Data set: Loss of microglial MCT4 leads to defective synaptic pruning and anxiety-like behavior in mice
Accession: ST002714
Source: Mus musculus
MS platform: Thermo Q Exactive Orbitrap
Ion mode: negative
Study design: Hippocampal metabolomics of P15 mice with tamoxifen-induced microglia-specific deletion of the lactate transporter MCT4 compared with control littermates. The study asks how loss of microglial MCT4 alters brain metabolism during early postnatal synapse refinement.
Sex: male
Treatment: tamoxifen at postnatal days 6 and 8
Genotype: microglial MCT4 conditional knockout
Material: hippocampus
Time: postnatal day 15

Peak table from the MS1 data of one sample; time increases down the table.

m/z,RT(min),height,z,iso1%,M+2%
199.000,0.56,1.0e5,-,-,-
196.950,0.56,9.5e4,-,-,-
577.058,0.56,8.8e4,-,-,-
257.006,0.56,8.7e4,-,-,-
364.944,0.56,7.8e4,-,-,-
371.014,0.56,7.4e4,-,-,-
671.074,0.56,7.0e4,-,-,-
154.974,0.56,6.7e4,-,-,-
226.995,0.56,6.3e4,-,-,-
459.031,0.56,6.3e4,-,-,-
382.549,0.56,5.6e4,-,-,-
243.027,0.56,5.2e4,-,-,-
282.084,0.56,5.1e4,-,-,-
254.958,0.56,4.8e4,-,-,-
197.894,0.56,4.8e4,-,-,-
198.917,0.56,4.7e4,-,-,-
517.037,0.56,4.5e4,-,-,-
306.048,0.56,4.4e4,-,-,-
260.088,0.56,3.9e4,-,-,-
80.962,0.56,3.9e4,-,-,-
306.939,0.56,3.8e4,-,-,-
709.119,0.56,3.5e4,-,-,-
379.946,0.56,3.2e4,-,-,-
392.060,0.56,3.0e4,-,-,-
178.883,0.56,2.9e4,-,-,-
288.083,0.56,7.1e4,-,-,-
564.975,0.56,5.5e4,-,-,-
248.968,0.56,4.7e4,-,-,-
363.981,0.56,4.3e4,-,-,-
523.056,0.56,3.9e4,-,-,-
261.986,0.56,2.8e4,-,-,-
239.034,0.57,9.4e4,-,-,-
337.082,0.57,2.6e4,-,-,-
333.059,0.57,1.0e5,-,-,-
560.139,0.57,9.8e4,-,-,-
251.988,0.57,8.8e4,-,-,-
152.994,0.57,8.6e4,-,-,-
189.051,0.57,8.6e4,-,-,-
344.075,0.57,8.5e4,-,-,-
475.988,0.57,8.5e4,-,-,-
